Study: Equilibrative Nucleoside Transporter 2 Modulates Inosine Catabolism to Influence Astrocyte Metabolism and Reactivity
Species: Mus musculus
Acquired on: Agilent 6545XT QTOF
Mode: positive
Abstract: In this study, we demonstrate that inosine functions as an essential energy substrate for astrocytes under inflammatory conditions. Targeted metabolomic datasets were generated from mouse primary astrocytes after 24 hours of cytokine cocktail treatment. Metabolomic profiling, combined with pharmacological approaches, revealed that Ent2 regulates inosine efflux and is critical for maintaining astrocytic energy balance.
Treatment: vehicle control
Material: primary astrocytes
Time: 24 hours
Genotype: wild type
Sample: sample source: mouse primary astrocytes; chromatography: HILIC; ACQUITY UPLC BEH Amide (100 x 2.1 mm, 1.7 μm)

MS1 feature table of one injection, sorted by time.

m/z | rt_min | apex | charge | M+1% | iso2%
262.129 | 4.48 | 8.7e2 | - | - | -
499.010 | 4.48 | 6.4e2 | - | - | -
536.965 | 4.48 | 3.3e2 | - | - | -
348.068 | 4.49 | 6.1e2 | - | - | -
483.036 | 4.49 | 6.1e2 | - | - | -
520.991 | 4.49 | 4.5e2 | - | - | -
219.026 | 4.49 | 4.3e2 | - | - | -
481.021 | 4.49 | 4.2e2 | - | - | -
78.985 | 4.49 | 2.9e2 | - | - | -
496.995 | 4.50 | 4.0e2 | - | - | -
99.044 | 4.50 | 3.5e2 | - | - | -
112.098 | 4.50 | 2.9e2 | - | - | -
113.060 | 4.51 | 3.5e2 | - | - | -
115.076 | 4.51 | 2.8e2 | - | - | -
129.102 | 4.52 | 1.2e3 | - | - | -
241.130 | 4.52 | 6.5e2 | - | - | -
437.302 | 4.52 | 5.2e2 | - | - | -
131.034 | 4.52 | 3.3e2 | - | - | -
430.962 | 4.53 | 7.5e2 | - | - | -
229.979 | 4.53 | 7.2e2 | - | - | -
207.997 | 4.53 | 6.1e2 | - | - | -
468.918 | 4.53 | 4.9e2 | - | - | -
414.988 | 4.53 | 4.7e2 | - | - | -
452.944 | 4.53 | 4.3e2 | - | - | -
170.092 | 4.53 | 2.9e2 | - | - | -
263.925 | 4.54 | 3.5e2 | - | - | -
301.920 | 4.54 | 3.0e2 | - | - | -
427.377 | 4.55 | 2.7e2 | - | - | -
354.778 | 4.57 | 5.0e2 | - | - | -
338.805 | 4.57 | 3.9e2 | - | - | -
264.089 | 4.58 | 3.7e2 | - | - | -
282.839 | 4.59 | 4.4e2 | - | - | -
404.777 | 4.59 | 2.6e2 | - | - | -
246.079 | 4.61 | 5.6e2 | - | - | -
347.084 | 4.61 | 4.8e2 | - | - | -
288.288 | 4.61 | 2.5e2 | - | - | -
122.081 | 4.62 | 3.0e2 | - | - | -
165.054 | 4.62 | 4.0e2 | - | - | -
85.910 | 4.63 | 9.0e2 | - | - | -
88.040 | 4.63 | 5.8e2 | - | - | -
271.931 | 4.63 | 2.8e2 | - | - | -
247.912 | 4.64 | 1.0e3 | - | - | -
215.964 | 4.64 | 7.6e2 | - | - | -
209.956 | 4.64 | 7.1e2 | - | - | -
402.931 | 4.64 | 3.8e2 | - | - | -
287.905 | 4.64 | 2.5e2 | - | - | -
82.914 | 4.65 | 4.9e2 | - | - | -
74.024 | 4.65 | 4.7e2 | - | - | -
210.087 | 4.66 | 6.5e2 | - | - | -
202.090 | 4.66 | 3.7e2 | - | - | -
169.134 | 4.66 | 3.2e2 | - | - | -
112.076 | 4.67 | 3.0e2 | - | - | -
198.087 | 4.67 | 3.6e2 | - | - | -
70.066 | 4.68 | 6.8e2 | - | - | -
429.239 | 4.68 | 4.3e2 | - | - | -
181.109 | 4.69 | 7.9e2 | - | - | -
95.060 | 4.69 | 6.1e2 | - | - | -
121.040 | 4.69 | 2.5e2 | - | - | -
156.102 | 4.70 | 8.8e2 | - | - | -
162.076 | 4.70 | 6.4e2 | - | - | -
153.138 | 4.71 | 6.5e2 | - | - | -
245.113 | 4.72 | 6.9e2 | - | - | -
109.064 | 4.72 | 4.0e2 | - | - | -
354.779 | 4.72 | 3.6e2 | - | - | -
420.751 | 4.72 | 4.2e2 | - | - | -
128.070 | 4.73 | 3.4e2 | - | - | -
79.054 | 4.74 | 4.5e2 | - | - | -
119.088 | 4.74 | 2.7e2 | - | - | -
436.724 | 4.75 | 2.6e2 | - | - | -
73.085 | 4.76 | 9.0e2 | - | - | -
156.149 | 4.78 | 7.4e2 | - | - | -
249.108 | 4.78 | 7.3e2 | - | - | -
120.065 | 4.78 | 5.9e2 | - | - | -
130.050 | 4.78 | 3.1e2 | - | - | -
282.839 | 4.80 | 6.7e2 | - | - | -
128.953 | 4.81 | 3.2e2 | - | - | -
251.981 | 4.82 | 2.9e2 | - | - | -
298.813 | 4.83 | 7.1e2 | - | - | -
213.208 | 4.83 | 4.1e2 | - | - | -
447.984 | 4.83 | 3.4e2 | - | - | -
147.169 | 4.84 | 8.2e2 | - | - | -
346.047 | 4.84 | 6.0e2 | - | - | -
122.097 | 4.84 | 5.0e2 | - | - | -
100.113 | 4.84 | 4.5e2 | - | - | -
330.073 | 4.84 | 3.9e2 | - | - | -
465.333 | 4.84 | 3.1e2 | - | - | -
137.097 | 4.84 | 3.1e2 | - | - | -
127.075 | 4.84 | 2.7e2 | - | - | -
308.091 | 4.85 | 6.7e2 | - | - | -
112.077 | 4.85 | 3.5e2 | - | - | -
436.138 | 4.86 | 9.7e2 | - | - | -
296.116 | 4.86 | 9.4e2 | - | - | -
169.086 | 4.86 | 3.7e2 | - | - | -
184.180 | 4.86 | 3.0e2 | - | - | -
90.110 | 4.88 | 4.7e2 | - | - | -
404.776 | 4.88 | 4.1e2 | - | - | -
138.066 | 4.89 | 7.9e2 | - | - | -
261.174 | 4.89 | 5.5e2 | - | - | -
266.865 | 4.90 | 4.5e2 | - | - | -
162.899 | 4.92 | 5.4e2 | - | - | -
322.831 | 4.92 | 4.3e2 | - | - | -
199.198 | 4.92 | 3.5e2 | - | - | -
184.180 | 4.92 | 3.3e2 | - | - | -
425.362 | 4.92 | 2.6e2 | - | - | -
471.103 | 4.93 | 9.3e2 | - | - | -
152.070 | 4.93 | 4.2e2 | - | - | -
560.078 | 4.95 | 5.0e2 | - | - | -
338.806 | 4.95 | 4.9e2 | - | - | -
108.080 | 4.95 | 3.1e2 | - | - | -
217.230 | 4.96 | 3.1e2 | - | - | -
143.118 | 4.97 | 3.5e2 | - | - | -
239.223 | 4.97 | 3.1e2 | - | - | -
198.112 | 4.97 | 4.3e2 | - | - | -
288.289 | 4.97 | 3.8e2 | - | - | -
139.095 | 4.97 | 3.2e2 | - | - | -
388.803 | 4.97 | 2.6e2 | - | - | -
125.107 | 4.98 | 1.3e3 | - | - | -
169.133 | 4.98 | 2.7e2 | - | - | -
91.054 | 4.99 | 4.8e2 | - | - | -
103.955 | 5.00 | 5.8e2 | - | - | -
95.060 | 5.00 | 3.8e2 | - | - | -
408.008 | 5.01 | 6.0e2 | - | - | -
199.198 | 5.01 | 3.1e2 | - | - | -
426.047 | 5.02 | 1.1e3 | - | - | -
468.094 | 5.02 | 1.0e3 | - | - | -
370.052 | 5.02 | 7.0e2 | - | - | -
386.025 | 5.02 | 6.8e2 | - | - | -
111.080 | 5.02 | 4.8e2 | - | - | -
75.092 | 5.02 | 4.6e2 | - | - | -
445.963 | 5.02 | 3.7e2 | - | - | -
165.054 | 5.02 | 3.3e2 | - | - | -
125.071 | 5.05 | 4.3e2 | - | - | -
128.953 | 5.05 | 3.3e2 | - | - | -
200.095 | 5.06 | 3.7e2 | - | - | -
338.064 | 5.07 | 3.2e2 | - | - | -
102.056 | 5.09 | 4.6e2 | - | - | -
154.086 | 5.09 | 3.0e2 | - | - | -
86.060 | 5.10 | 9.4e2 | - | - | -
169.086 | 5.10 | 5.4e2 | - | - | -
705.980 | 5.10 | 3.5e2 | - | - | -
333.195 | 5.10 | 3.3e2 | - | - | -
121.040 | 5.10 | 2.7e2 | - | - | -
683.998 | 5.11 | 6.0e2 | - | - | -
138.055 | 5.11 | 4.1e2 | - | - | -
182.081 | 5.11 | 3.8e2 | - | - | -
465.333 | 5.11 | 3.8e2 | - | - | -
375.098 | 5.12 | 1.1e3 | - | - | -
668.024 | 5.12 | 1.0e3 | - | - | -
186.075 | 5.12 | 4.5e2 | - | - | -
296.116 | 5.12 | 4.4e2 | - | - | -
686.096 | 5.12 | 4.1e2 | - | - | -
652.051 | 5.12 | 4.0e2 | - | - | -
359.123 | 5.12 | 3.9e2 | - | - | -
702.070 | 5.12 | 3.8e2 | - | - | -
100.076 | 5.12 | 3.5e2 | - | - | -
195.137 | 5.12 | 2.4e2 | - | - | -
258.110 | 5.12 | 7.1e2 | - | - | -
84.045 | 5.12 | 6.2e2 | - | - | -
78.985 | 5.12 | 5.6e2 | - | - | -
156.077 | 5.12 | 5.3e2 | - | - | -
446.134 | 5.12 | 4.4e2 | - | - | -
128.070 | 5.12 | 4.4e2 | - | - | -
239.223 | 5.12 | 3.6e2 | - | - | -
123.055 | 5.13 | 1.0e3 | - | - | -
122.081 | 5.13 | 9.4e2 | - | - | -
104.071 | 5.13 | 6.7e2 | - | - | -
212.842 | 5.13 | 5.9e2 | - | - | -
427.377 | 5.13 | 4.8e2 | - | - | -
180.895 | 5.13 | 4.7e2 | - | - | -
139.075 | 5.13 | 4.5e2 | - | - | -
463.317 | 5.13 | 4.4e2 | - | - | -
95.060 | 5.13 | 3.9e2 | - | - | -
337.142 | 5.13 | 3.6e2 | - | - | -
183.102 | 5.13 | 3.4e2 | - | - | -
85.066 | 5.13 | 3.2e2 | - | - | -
196.868 | 5.14 | 7.5e2 | - | - | -
137.097 | 5.14 | 3.2e2 | - | - | -
153.091 | 5.15 | 4.0e2 | - | - | -
116.071 | 5.15 | 2.9e2 | - | - | -
147.169 | 5.17 | 6.2e2 | - | - | -
119.087 | 5.17 | 3.1e2 | - | - | -
99.044 | 5.17 | 4.9e2 | - | - | -
338.805 | 5.17 | 3.0e2 | - | - | -
178.873 | 5.18 | 4.9e2 | - | - | -
282.839 | 5.18 | 4.6e2 | - | - | -
94.930 | 5.18 | 3.7e2 | - | - | -
162.899 | 5.19 | 4.1e2 | - | - | -
322.831 | 5.19 | 4.0e2 | - | - | -
298.812 | 5.19 | 3.6e2 | - | - | -
266.865 | 5.19 | 3.4e2 | - | - | -
108.080 | 5.19 | 3.3e2 | - | - | -
75.091 | 5.19 | 3.2e2 | - | - | -
130.142 | 5.20 | 1.2e3 | - | - | -
124.077 | 5.20 | 3.8e2 | - | - | -
123.117 | 5.21 | 2.9e2 | - | - | -
453.073 | 5.22 | 6.4e2 | - | - | -
251.982 | 5.22 | 3.6e2 | - | - | -
143.117 | 5.22 | 3.1e2 | - | - | -
511.095 | 5.22 | 8.3e2 | - | - | -
527.069 | 5.22 | 7.2e2 | - | - | -
155.070 | 5.22 | 3.6e2 | - | - | -
186.197 | 5.22 | 3.3e2 | - | - | -
288.289 | 5.23 | 2.8e2 | - | - | -
200.094 | 5.24 | 2.9e2 | - | - | -
375.098 | 5.25 | 1.2e3 | - | - | -
196.877 | 5.25 | 5.9e2 | - | - | -
115.076 | 5.25 | 4.0e2 | - | - | -
425.362 | 5.25 | 3.1e2 | - | - | -
446.134 | 5.26 | 5.2e2 | - | - | -
156.077 | 5.26 | 3.6e2 | - | - | -
111.044 | 5.26 | 3.4e2 | - | - | -
234.025 | 5.27 | 1.2e3 | - | - | -
461.033 | 5.27 | 1.1e3 | - | - | -
634.113 | 5.27 | 1.1e3 | - | - | -
194.033 | 5.27 | 7.9e2 | - | - | -
656.095 | 5.27 | 7.4e2 | - | - | -
184.073 | 5.27 | 6.9e2 | - | - | -
253.970 | 5.27 | 5.0e2 | - | - | -
348.071 | 5.27 | 4.8e2 | - | - | -
227.125 | 5.27 | 3.9e2 | - | - | -
337.142 | 5.27 | 3.9e2 | - | - | -
154.059 | 5.27 | 3.7e2 | - | - | -
182.081 | 5.27 | 3.5e2 | - | - | -
269.944 | 5.27 | 3.3e2 | - | - | -
275.952 | 5.27 | 3.2e2 | - | - | -
137.097 | 5.27 | 3.2e2 | - | - | -
143.117 | 5.27 | 2.9e2 | - | - | -
564.082 | 5.28 | 7.9e2 | - | - | -
548.107 | 5.28 | 6.3e2 | - | - | -
102.056 | 5.28 | 5.6e2 | - | - | -
113.060 | 5.28 | 4.3e2 | - | - | -
85.065 | 5.28 | 2.6e2 | - | - | -
180.904 | 5.29 | 3.2e2 | - | - | -
331.917 | 5.29 | 2.8e2 | - | - | -
59.060 | 5.30 | 7.0e2 | - | - | -
107.086 | 5.30 | 3.4e2 | - | - | -
176.875 | 5.32 | 9.1e2 | - | - | -
144.927 | 5.32 | 8.2e2 | - | - | -
127.075 | 5.32 | 4.8e2 | - | - | -
210.196 | 5.32 | 3.4e2 | - | - | -
165.054 | 5.32 | 2.4e2 | - | - | -
195.138 | 5.32 | 3.0e2 | - | - | -
324.059 | 5.33 | 1.1e3 | - | - | -
447.066 | 5.33 | 9.2e2 | - | - | -
346.040 | 5.33 | 6.0e2 | - | - | -
362.015 | 5.33 | 5.7e2 | - | - | -
213.207 | 5.33 | 3.7e2 | - | - | -
349.054 | 5.34 | 1.0e3 | - | - | -
424.965 | 5.34 | 5.8e2 | - | - | -
256.075 | 5.34 | 4.7e2 | - | - | -
446.947 | 5.34 | 4.0e2 | - | - | -
408.991 | 5.35 | 1.1e3 | - | - | -
97.028 | 5.35 | 8.7e2 | - | - | -
79.054 | 5.35 | 3.8e2 | - | - | -
90.110 | 5.35 | 3.4e2 | - | - | -
584.087 | 5.35 | 3.4e2 | - | - | -
199.143 | 5.35 | 3.1e2 | - | - | -
393.017 | 5.36 | 4.9e2 | - | - | -
430.972 | 5.36 | 4.3e2 | - | - | -
605.017 | 5.36 | 4.0e2 | - | - | -
589.041 | 5.36 | 3.5e2 | - | - | -
139.094 | 5.36 | 2.7e2 | - | - | -
113.115 | 5.37 | 5.8e2 | - | - | -
204.226 | 5.37 | 4.6e2 | - | - | -
103.086 | 5.37 | 4.5e2 | - | - | -
112.076 | 5.37 | 3.5e2 | - | - | -
261.174 | 5.37 | 3.8e2 | - | - | -
337.142 | 5.37 | 2.7e2 | - | - | -
116.071 | 5.38 | 5.6e2 | - | - | -
201.102 | 5.39 | 8.5e2 | - | - | -
123.117 | 5.39 | 3.4e2 | - | - | -
139.051 | 5.40 | 5.8e2 | - | - | -
101.060 | 5.40 | 3.6e2 | - | - | -
100.076 | 5.40 | 3.0e2 | - | - | -
294.854 | 5.41 | 5.5e2 | - | - | -
250.987 | 5.41 | 3.9e2 | - | - | -
174.896 | 5.42 | 8.5e2 | - | - | -
251.982 | 5.42 | 3.5e2 | - | - | -
391.284 | 5.42 | 3.0e2 | - | - | -
302.945 | 5.42 | 3.8e2 | - | - | -
256.899 | 5.42 | 3.2e2 | - | - | -
400.899 | 5.44 | 5.4e2 | - | - | -
116.011 | 5.44 | 3.6e2 | - | - | -
165.054 | 5.44 | 2.5e2 | - | - | -
416.859 | 5.46 | 8.2e2 | - | - | -
158.922 | 5.46 | 8.2e2 | - | - | -
280.963 | 5.46 | 7.2e2 | - | - | -
302.923 | 5.46 | 3.7e2 | - | - | -
438.845 | 5.46 | 3.5e2 | - | - | -
454.815 | 5.47 | 4.4e2 | - | - | -
356.075 | 5.47 | 5.6e2 | - | - | -
136.062 | 5.49 | 1.1e3 | - | - | -
450.017 | 5.49 | 8.1e2 | - | - | -
465.991 | 5.49 | 7.2e2 | - | - | -
79.054 | 5.53 | 4.7e2 | - | - | -
324.059 | 5.53 | 3.7e2 | - | - | -
149.024 | 5.54 | 9.9e2 | - | - | -
299.941 | 5.54 | 3.9e2 | - | - | -
119.087 | 5.54 | 3.6e2 | - | - | -
139.095 | 5.54 | 3.2e2 | - | - | -
179.981 | 5.55 | 1.1e3 | - | - | -
305.027 | 5.55 | 8.0e2 | - | - | -
283.045 | 5.55 | 6.8e2 | - | - | -
120.966 | 5.55 | 6.0e2 | - | - | -
109.064 | 5.55 | 4.0e2 | - | - | -
283.966 | 5.55 | 3.2e2 | - | - | -
321.000 | 5.56 | 3.6e2 | - | - | -
201.964 | 5.56 | 1.0e3 | - | - | -
217.938 | 5.56 | 5.3e2 | - | - | -
185.990 | 5.57 | 5.0e2 | - | - | -
113.060 | 5.57 | 4.1e2 | - | - | -
101.060 | 5.57 | 3.5e2 | - | - | -
125.071 | 5.57 | 2.9e2 | - | - | -
251.982 | 5.59 | 5.2e2 | - | - | -
129.102 | 5.59 | 4.5e2 | - | - | -
153.091 | 5.60 | 3.6e2 | - | - | -
425.362 | 5.61 | 3.7e2 | - | - | -
211.038 | 5.61 | 4.0e2 | - | - | -
121.064 | 5.61 | 3.5e2 | - | - | -
121.101 | 5.62 | 5.6e2 | - | - | -
294.853 | 5.62 | 5.3e2 | - | - | -
346.127 | 5.62 | 3.7e2 | - | - | -
111.044 | 5.62 | 3.3e2 | - | - | -
132.077 | 5.62 | 3.2e2 | - | - | -
84.045 | 5.63 | 5.4e2 | - | - | -
109.076 | 5.63 | 4.1e2 | - | - | -
115.076 | 5.64 | 5.5e2 | - | - | -
100.076 | 5.64 | 4.2e2 | - | - | -
152.057 | 5.64 | 4.0e2 | - | - | -
142.948 | 5.65 | 6.2e2 | - | - | -
109.064 | 5.65 | 5.0e2 | - | - | -
165.054 | 5.65 | 4.8e2 | - | - | -
155.070 | 5.65 | 4.2e2 | - | - | -
278.880 | 5.66 | 6.1e2 | - | - | -
152.070 | 5.66 | 4.5e2 | - | - | -
414.812 | 5.66 | 3.7e2 | - | - | -
139.075 | 5.66 | 3.5e2 | - | - | -
391.284 | 5.66 | 2.9e2 | - | - | -
223.977 | 5.66 | 1.2e3 | - | - | -
196.877 | 5.66 | 4.4e2 | - | - | -
123.055 | 5.66 | 4.2e2 | - | - | -
128.070 | 5.66 | 3.9e2 | - | - | -
180.904 | 5.66 | 3.5e2 | - | - | -
125.071 | 5.66 | 3.1e2 | - | - | -
183.101 | 5.66 | 3.1e2 | - | - | -
124.085 | 5.66 | 2.6e2 | - | - | -
169.085 | 5.67 | 4.3e2 | - | - | -
103.086 | 5.68 | 5.1e2 | - | - | -
139.050 | 5.68 | 5.1e2 | - | - | -
122.081 | 5.68 | 4.4e2 | - | - | -
108.080 | 5.68 | 2.7e2 | - | - | -
766.122 | 5.70 | 9.0e2 | - | - | -
364.587 | 5.70 | 6.8e2 | - | - | -
750.148 | 5.71 | 9.8e2 | - | - | -
205.154 | 5.72 | 6.9e2 | - | - | -
304.097 | 5.74 | 1.1e3 | - | - | -
389.121 | 5.74 | 9.1e2 | - | - | -
342.018 | 5.74 | 9.0e2 | - | - | -
326.013 | 5.74 | 7.6e2 | - | - | -
244.039 | 5.74 | 7.1e2 | - | - | -
158.951 | 5.74 | 5.8e2 | - | - | -
112.076 | 5.74 | 3.1e2 | - | - | -
366.053 | 5.75 | 9.6e2 | - | - | -
341.988 | 5.75 | 9.2e2 | - | - | -
405.094 | 5.75 | 5.3e2 | - | - | -
56.049 | 5.75 | 5.1e2 | - | - | -
451.141 | 5.75 | 4.6e2 | - | - | -
408.071 | 5.75 | 4.2e2 | - | - | -
357.961 | 5.75 | 3.6e2 | - | - | -
162.955 | 5.75 | 2.8e2 | - | - | -
382.074 | 5.77 | 3.7e2 | - | - | -
290.145 | 5.78 | 4.4e2 | - | - | -
110.096 | 5.80 | 4.5e2 | - | - | -
294.854 | 5.81 | 2.7e2 | - | - | -
142.948 | 5.81 | 5.0e2 | - | - | -
164.929 | 5.82 | 3.1e2 | - | - | -
278.880 | 5.82 | 2.7e2 | - | - | -
174.896 | 5.83 | 4.3e2 | - | - | -
137.097 | 5.83 | 3.7e2 | - | - | -
116.071 | 5.84 | 5.9e2 | - | - | -
196.877 | 5.84 | 5.2e2 | - | - | -
119.087 | 5.84 | 3.1e2 | - | - | -
180.904 | 5.85 | 5.6e2 | - | - | -
743.085 | 5.85 | 5.1e2 | 3 | 78 | -
437.098 | 5.85 | 4.1e2 | - | - | -
111.044 | 5.85 | 3.5e2 | - | - | -
156.139 | 5.85 | 2.9e2 | - | - | -
155.108 | 5.86 | 2.3e2 | - | - | -
338.076 | 5.87 | 1.1e3 | - | - | -
143.154 | 5.88 | 3.2e2 | - | - | -
1014.994 | 5.89 | 1.0e3 | - | - | -
551.964 | 5.89 | 8.3e2 | - | - | -
427.377 | 5.89 | 4.4e2 | - | - | -
183.102 | 5.89 | 3.4e2 | - | - | -
1052.949 | 5.89 | 3.3e2 | - | - | -
1036.975 | 5.90 | 6.2e2 | - | - | -
583.912 | 5.90 | 5.1e2 | - | - | -
154.086 | 5.90 | 4.4e2 | - | - | -
195.138 | 5.90 | 3.7e2 | - | - | -
425.361 | 5.91 | 4.2e2 | - | - | -
